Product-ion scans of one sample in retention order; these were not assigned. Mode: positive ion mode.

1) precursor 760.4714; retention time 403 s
86.0982;5
125.0004;12
184.0730;100
184.8589;10
184.9657;6
185.0657;9
185.1685;7
496.3389;9
504.3448;4
758.1583;23

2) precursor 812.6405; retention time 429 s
184.0732;100
185.0757;39
186.0773;14

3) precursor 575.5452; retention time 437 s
436.4159;18
474.4608;5
502.4606;51
575.5499;100

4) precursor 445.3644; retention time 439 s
193.0884;6
289.2819;16
307.3028;4
315.1823;16
316.1904;41
445.3608;100

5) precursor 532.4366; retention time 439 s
277.2225;6
328.1780;3
329.2135;100
347.2294;8
403.2548;6
515.4105;83

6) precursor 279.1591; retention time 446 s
158.9920;8
159.0311;4
173.0465;4
201.0448;100
201.0626;18
205.0864;20
219.0134;9
219.0519;56
219.0898;39
279.1602;10

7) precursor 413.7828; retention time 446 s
321.2090;100
323.2245;13
349.2501;7
413.7845;17

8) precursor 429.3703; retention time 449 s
165.0902;16
165.1116;1
177.0930;2
184.0777;3
300.1570;5
383.3198;5
399.2958;5
429.3734;100

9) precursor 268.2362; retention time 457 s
209.1644;24
226.1320;12
226.1543;3
233.1442;7
240.2103;3
250.1788;6
251.1388;3
251.1765;6
251.1895;33
268.2372;100

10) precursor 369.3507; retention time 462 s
229.1948;6
287.2713;5
327.0783;3
352.1838;9
369.3490;100

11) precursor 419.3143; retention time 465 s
252.1851;1
262.2521;15
346.2152;9
410.3068;27
410.8103;8
419.3100;100

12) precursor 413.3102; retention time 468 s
162.9425;5
222.0247;3
250.2532;3
264.2693;10
281.1825;4
301.1437;4
319.1868;4
348.3537;4
404.3018;27
413.3095;100

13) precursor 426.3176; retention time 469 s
162.9477;2
222.0146;3
240.0255;1
264.2680;12
294.1907;1
387.7787;2
404.3275;2
411.3201;4
417.3152;18
426.3185;100

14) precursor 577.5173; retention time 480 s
236.2361;2
237.2401;2
239.2356;11
247.2415;5
265.2514;19
313.2750;4
321.2748;2
369.3501;3
575.6811;2
577.5165;100

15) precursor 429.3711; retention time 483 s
165.0898;4
187.1277;1
191.1105;1
219.1340;1
303.2360;2
341.0021;1
373.3132;5
383.3362;2
401.3441;3
429.3699;100

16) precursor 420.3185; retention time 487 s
222.0226;7
264.2608;8
294.9905;6
297.0096;5
309.0420;7
313.0067;28
325.0409;32
343.0453;8
411.3122;30
420.3215;100

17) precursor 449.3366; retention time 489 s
265.2782;4
288.1995;3
350.3438;7
381.7820;2
411.3123;6
419.3114;5
419.8029;2
420.3174;14
428.8053;2
449.3373;100

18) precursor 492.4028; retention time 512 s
251.0384;6
307.0874;4
307.1132;20
363.1729;48
369.0175;7
391.2737;11
419.2136;3
419.2378;20
475.2990;37
492.4067;100

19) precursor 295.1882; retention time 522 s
212.1760;7
221.1127;26
221.1274;18
241.2109;15
277.2091;8
277.2247;18
277.2485;8
278.1764;12
278.1988;16
295.1888;100

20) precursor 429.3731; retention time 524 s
165.0888;3
219.1380;5
272.1675;2
289.2196;4
319.1988;3
352.1574;2
359.2835;2
383.3128;3
383.3334;2
429.3704;100

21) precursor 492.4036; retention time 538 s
251.0509;2
307.1131;11
363.1705;25
369.0116;4
419.2337;9
419.2561;3
475.3031;13
492.4046;100

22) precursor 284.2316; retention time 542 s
201.1636;14
225.1193;9
239.1470;53
242.1516;13
266.1417;10
267.1179;13
267.1433;64
267.1631;11
267.1850;22
284.2314;100

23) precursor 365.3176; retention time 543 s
203.0478;2
225.1557;1
282.1502;4
323.2049;1
348.2496;5
365.3203;100

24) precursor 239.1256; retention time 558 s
163.0780;75
222.0944;100

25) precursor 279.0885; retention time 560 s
158.9954;15
159.0354;17
177.0120;4
177.0467;5
201.0459;82
205.0804;17
219.0210;11
219.0555;100
219.0922;59

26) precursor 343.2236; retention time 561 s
256.1605;24
282.9544;8
326.1486;12
343.2216;100

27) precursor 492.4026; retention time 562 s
251.0406;2
307.1085;6
363.1701;13
363.1996;2
383.0252;2
391.2842;3
411.1005;2
419.2329;6
475.2901;11
492.4009;100

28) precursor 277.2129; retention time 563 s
217.0401;25
217.0726;8
217.0934;4
235.1762;2
260.0611;2
277.2152;100

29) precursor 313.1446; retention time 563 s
205.0790;76
278.2236;9
296.1881;100

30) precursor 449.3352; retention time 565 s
350.3453;5
449.3388;100

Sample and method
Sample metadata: run type: pooled QC
Project: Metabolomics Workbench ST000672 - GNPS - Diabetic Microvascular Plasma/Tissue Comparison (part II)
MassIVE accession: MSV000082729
